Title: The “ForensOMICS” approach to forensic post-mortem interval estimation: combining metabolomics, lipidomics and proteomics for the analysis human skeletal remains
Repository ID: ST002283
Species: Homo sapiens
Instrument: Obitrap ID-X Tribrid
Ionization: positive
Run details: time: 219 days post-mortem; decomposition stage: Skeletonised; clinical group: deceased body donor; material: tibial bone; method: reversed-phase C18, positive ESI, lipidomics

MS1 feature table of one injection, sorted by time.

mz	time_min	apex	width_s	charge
864.6233	2.20	5.3e5	5	-
361.2221	2.20	4.4e5	5	-
620.4376	2.20	4.2e5	2	-
1155.2194	2.20	4.2e5	5	2
902.5188	2.20	4.1e5	5	-
492.3637	2.20	4.1e5	7	-
922.6658	2.20	4.0e5	5	-
717.5179	2.20	3.8e5	11	-
619.4380	2.20	3.7e5	6	-
828.5450	2.20	3.3e5	5	1
945.6509	2.20	3.2e5	9	-
572.4629	2.20	3.2e5	3	-
444.3321	2.20	3.2e5	8	-
492.3238	2.20	3.1e5	4	-
475.2973	2.20	3.0e5	4	-
723.5411	2.20	3.0e5	4	2
491.8756	2.20	2.9e5	21	-
441.3297	2.20	2.9e5	6	-
629.5019	2.20	2.8e5	2	-
480.4258	2.20	2.8e5	9	-
746.5249	2.20	2.7e5	13	-
966.6914	2.20	2.7e5	9	-
586.4504	2.20	2.7e5	4	-
1141.8202	2.20	2.6e5	8	-
805.5707	2.20	2.4e5	6	-
598.4518	2.20	2.3e5	3	-
697.4885	2.20	2.3e5	4	-
400.3060	2.20	2.2e5	5	-
428.3371	2.20	2.2e5	2	-
624.9568	2.20	2.0e5	6	-
470.3647	2.20	2.0e5	3	-
409.3718	2.20	1.9e5	5	-
584.1859	2.20	1.9e5	5	-
747.4947	2.20	1.8e5	5	-
396.3300	2.20	1.8e5	4	-
572.9333	2.20	1.7e5	12	-
352.2517	2.21	2.2e5	5	-
520.3371	2.23	2.3e5	6	-
651.4548	2.23	2.1e5	18	-
677.4807	2.24	2.5e5	5	-
754.6034	2.24	2.0e5	8	1
675.4747	2.24	2.0e5	6	2
709.5468	2.24	2.0e5	5	-
631.4490	2.24	1.9e5	9	-
913.5582	2.25	5.7e5	10	1
733.5500	2.25	3.9e5	10	-
731.5700	2.26	7.4e5	7	-
600.3676	2.26	4.1e5	5	1
846.4950	2.26	3.0e5	6	1
656.7867	2.26	2.5e5	7	3
671.1273	2.26	1.8e5	8	-
503.3772	2.29	2.0e5	5	-
472.3784	2.29	3.8e5	5	-
671.4619	2.29	1.8e5	6	-
627.1017	2.32	7.9e5	2	1
612.4259	2.32	7.6e5	6	3
992.7432	2.32	7.0e5	2	1
931.6343	2.32	6.8e5	2	2
464.1313	2.32	6.8e5	5	-
502.3738	2.32	6.5e5	6	-
1036.7700	2.32	6.1e5	3	-
672.4888	2.32	6.0e5	5	-
909.6214	2.32	5.8e5	3	2
1008.7386	2.32	5.7e5	2	1
641.7767	2.32	5.1e5	2	3
1168.8469	2.32	5.0e5	2	1
901.6236	2.32	5.0e5	3	-
682.9983	2.32	4.7e5	4	-
920.6860	2.32	4.6e5	2	-
832.6340	2.32	4.5e5	2	-
1096.7914	2.32	4.5e5	2	-
627.4356	2.32	4.4e5	6	3
458.3477	2.32	4.3e5	4	1
772.6132	2.32	4.3e5	3	1
554.4621	2.32	4.2e5	2	-
465.1283	2.32	4.1e5	5	-
964.7125	2.32	4.0e5	3	1
507.2714	2.32	3.8e5	5	-
565.4099	2.32	3.6e5	2	-
510.3997	2.32	3.5e5	6	-
1125.8262	2.32	3.4e5	2	-
585.4410	2.32	3.3e5	2	-
1140.8168	2.32	3.1e5	5	-
953.6479	2.32	3.1e5	5	2
666.4661	2.32	3.1e5	2	-
793.5635	2.32	2.8e5	4	-
656.4532	2.32	2.8e5	9	-
587.4229	2.32	2.8e5	5	-
543.3970	2.32	2.7e5	7	-
744.5823	2.32	2.7e5	3	-
422.3478	2.32	2.7e5	14	-
524.4153	2.32	2.7e5	2	-
686.5030	2.32	2.6e5	14	-
735.5220	2.32	2.5e5	6	-
476.3064	2.32	2.5e5	6	-
486.3787	2.32	2.3e5	3	-
556.3419	2.32	2.3e5	5	-
642.5142	2.32	2.2e5	3	-
967.6611	2.32	2.1e5	5	2
651.7893	2.32	2.1e5	10	-
708.4887	2.32	2.1e5	4	-
620.2070	2.32	2.0e5	6	-
946.6528	2.32	1.9e5	6	-
376.3206	2.32	1.9e5	10	-
859.1021	2.32	1.9e5	9	-
523.2453	2.32	1.8e5	3	-
621.3932	2.32	1.7e5	3	-
686.5389	2.32	1.7e5	13	-
529.4144	2.32	1.7e5	6	-
446.1207	2.33	4.2e5	4	-
445.1202	2.34	7.6e5	5	-
392.3324	2.34	3.5e5	6	1
583.0750	2.35	6.4e5	9	3
480.1569	2.35	2.4e5	5	1
375.3586	2.35	2.1e5	6	-
485.1124	2.35	2.0e5	5	-
554.3927	2.37	4.3e5	8	-
769.3695	2.39	2.1e5	6	1
754.4724	2.40	7.9e5	6	1
583.7440	2.40	4.0e5	8	-
517.4147	2.40	2.8e5	6	1
575.4123	2.40	2.4e5	5	-
499.3718	2.40	2.3e5	5	-
674.4615	2.41	8.3e5	5	1
702.4944	2.41	7.7e5	5	-
380.3324	2.41	7.2e5	5	1
510.3660	2.41	3.7e5	3	-
578.4128	2.41	3.3e5	6	-
399.3581	2.41	3.0e5	5	-
490.3857	2.41	2.5e5	9	2
425.3066	2.41	2.3e5	6	-
679.4174	2.41	2.2e5	5	1
523.3580	2.41	2.1e5	6	-
937.5779	2.41	2.1e5	3	3
682.3622	2.41	2.0e5	5	-
568.4406	2.41	2.0e5	9	-
554.7273	2.41	1.9e5	4	-
457.4002	2.41	1.7e5	5	-
543.4302	2.43	2.0e5	8	-
524.7082	2.44	6.1e5	9	3
522.3549	2.44	5.3e5	7	-
962.7332	2.45	5.3e5	5	1
402.3579	2.45	4.4e5	6	-
779.0480	2.45	4.2e5	7	-
411.3371	2.45	4.1e5	7	1
877.0887	2.45	1.7e5	4	-
352.3209	2.46	4.1e5	6	1
372.3471	2.46	2.5e5	5	-
363.3370	2.46	1.9e5	9	-
406.3470	2.49	7.7e5	4	1
1124.8220	2.49	7.3e5	2	1
880.6131	2.49	5.7e5	3	-
948.7173	2.49	5.7e5	2	-
509.6984	2.49	5.3e5	9	3
771.0502	2.49	5.0e5	3	-
411.3733	2.49	5.0e5	4	-
816.6383	2.49	4.9e5	3	-
1020.7748	2.49	4.9e5	2	1
360.3623	2.49	4.7e5	3	-
858.6002	2.49	4.6e5	11	-
487.3602	2.49	4.3e5	3	-
1037.7728	2.49	4.3e5	3	-
504.3894	2.49	3.9e5	4	-
1169.8500	2.49	3.9e5	3	-
371.3423	2.49	3.8e5	4	-
443.3346	2.49	3.8e5	3	-
356.3522	2.49	3.6e5	7	-
993.7462	2.49	3.5e5	3	-
436.3993	2.49	3.5e5	3	-
480.3894	2.49	3.1e5	3	-
664.4617	2.49	3.1e5	13	1
531.3863	2.49	3.0e5	6	-
921.6907	2.49	2.9e5	5	-
848.6280	2.49	2.9e5	3	-
436.3635	2.49	2.9e5	16	-
804.6027	2.49	2.9e5	10	1
389.3894	2.49	2.7e5	4	-
581.5605	2.49	2.6e5	6	-
1185.8455	2.49	2.5e5	3	-
540.3838	2.49	2.5e5	3	-
358.3103	2.49	2.4e5	5	-
876.5861	2.49	2.4e5	7	-
832.5606	2.49	2.4e5	6	-
656.5294	2.49	2.4e5	5	-
558.4487	2.49	2.3e5	3	-
429.3185	2.49	2.2e5	3	-
481.3129	2.49	2.1e5	4	-
612.4670	2.49	2.0e5	4	-
642.5140	2.49	2.0e5	18	-
739.5049	2.49	2.0e5	3	-
407.3370	2.49	1.9e5	27	-
640.5347	2.49	1.9e5	6	-
663.4584	2.49	1.8e5	11	-
561.3967	2.49	1.8e5	6	-
695.5098	2.49	1.8e5	6	-
707.4904	2.49	1.7e5	9	-
859.1019	2.49	1.7e5	8	-
854.5736	2.50	2.8e5	5	2
519.4045	2.50	2.8e5	7	2
471.3942	2.50	2.0e5	7	-
